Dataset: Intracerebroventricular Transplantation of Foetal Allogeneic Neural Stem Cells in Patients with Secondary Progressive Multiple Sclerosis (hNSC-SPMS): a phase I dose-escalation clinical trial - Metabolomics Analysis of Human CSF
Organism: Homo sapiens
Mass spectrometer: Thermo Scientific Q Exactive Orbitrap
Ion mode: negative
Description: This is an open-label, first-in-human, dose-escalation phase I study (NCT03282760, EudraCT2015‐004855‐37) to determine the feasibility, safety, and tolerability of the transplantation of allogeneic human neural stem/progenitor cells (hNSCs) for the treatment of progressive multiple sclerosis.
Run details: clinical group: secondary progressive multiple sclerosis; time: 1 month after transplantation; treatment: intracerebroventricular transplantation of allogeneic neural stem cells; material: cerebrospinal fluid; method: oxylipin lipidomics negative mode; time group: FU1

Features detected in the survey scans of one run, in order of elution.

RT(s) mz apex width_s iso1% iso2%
261 409.2728 1.3e5 2 24 34
261 785.5064 2.6e4 2 - -
262 299.2589 4.8e4 5 - -
262 523.0807 4.3e4 2 - -
262 291.1606 4.3e4 4 - -
262 567.0886 2.4e4 4 - -
262 521.0827 1.5e5 3 - -
262 585.0989 7.5e4 3 40 28
262 575.0702 5.0e4 2 42 57
262 435.2961 4.7e4 3 - -
262 367.0141 2.9e4 2 - -
262 185.0423 2.1e4 19 - -
262 407.2569 1.6e5 2 - -
262 409.2542 4.1e4 1 - -
262 321.1744 2.9e4 1 - -
263 436.0822 5.6e4 1 - -
263 455.0720 1.2e5 4 - -
263 448.0645 5.9e4 5 - -
264 427.0675 2.1e5 3 - -
264 168.0189 1.9e5 3 - -
264 169.0156 1.5e5 2 - -
264 477.1290 1.3e5 4 47 -
264 532.0196 9.9e4 5 - -
264 213.0425 7.9e4 3 - -
264 633.0369 7.7e4 4 - -
264 224.0315 2.4e5 9 - -
264 422.1904 1.8e5 60 - -
264 136.9720 1.4e5 3 - -
264 166.7749 1.2e5 2 - -
264 151.1992 1.1e5 3 - -
264 193.0351 9.5e4 2 - -
264 195.0144 9.2e4 3 - -
264 151.9873 9.1e4 3 - -
264 532.9874 8.7e4 2 - -
264 132.9756 8.4e4 2 - -
264 145.0494 8.0e4 5 - -
264 248.9602 7.9e4 8 - -
264 127.0377 4.8e4 3 - -
264 136.0466 4.5e4 4 - -
264 357.0137 3.2e5 4 35 23
264 147.0293 3.1e5 3 - -
264 153.0019 2.3e5 3 - -
264 152.9671 1.9e5 2 - -
264 164.5870 1.4e5 2 - -
264 179.0190 1.3e5 3 - -
264 212.0452 1.1e5 3 - -
264 446.0849 8.5e4 3 - -
264 323.2202 6.3e4 3 - -
264 213.0248 5.6e4 3 - -
264 256.2361 4.3e4 4 - -
265 358.9932 1.8e5 2 - -
265 165.8149 1.6e5 2 - -
265 487.0216 1.5e5 4 - -
265 632.0360 1.3e5 4 - -
265 233.0279 1.0e5 3 - -
265 241.0628 7.4e4 3 - -
265 233.0154 5.3e4 4 - -
265 393.1049 5.0e4 4 - -
265 221.1542 2.6e5 2 - -
265 505.0517 1.0e5 7 - -
265 114.9326 5.4e4 1 - -
265 125.0344 5.4e4 3 - -
265 128.0340 3.9e4 6 - -
265 582.1407 8.1e4 5 - -
265 447.0817 4.9e4 6 - -
265 153.1023 4.4e4 3 - -
266 106.0397 6.6e4 23 - -
266 447.1441 6.1e4 6 - -
266 451.0229 4.1e4 3 - -
266 112.0391 3.6e4 3 - -
266 100.9322 2.9e5 8 - -
266 250.1447 1.5e5 2 - -
266 349.2360 7.7e4 3 - -
266 729.3651 6.2e4 1 - -
266 499.0899 5.5e4 3 - -
266 173.1171 5.1e4 2 - -
266 269.1506 3.9e4 2 - -
266 237.0437 3.3e4 2 - -
266 150.0548 2.6e4 1 - -
266 583.1385 6.9e4 15 - -
266 377.0396 5.5e4 5 - -
266 657.1578 5.2e4 2 - -
266 215.0094 4.6e4 2 - -
266 156.8939 4.4e4 2 - -
266 541.0362 4.0e4 2 - -
266 645.0663 2.1e5 3 51 39
266 376.0417 1.9e5 5 - -
266 635.0373 1.1e5 2 61 79
266 523.0616 9.4e4 2 40 -
266 593.1225 7.0e4 19 - -
266 380.1593 6.5e4 7 - -
266 411.1575 4.7e4 2 - -
266 160.8919 3.8e4 2 - -
267 140.0706 1.0e5 24 - -
267 409.2726 5.8e4 2 - -
267 164.0822 5.5e4 2 - -
267 153.0659 3.1e4 2 - -
267 134.0461 3.0e4 2 - -
267 133.0395 2.8e4 2 - -
267 215.1283 2.3e4 1 - -
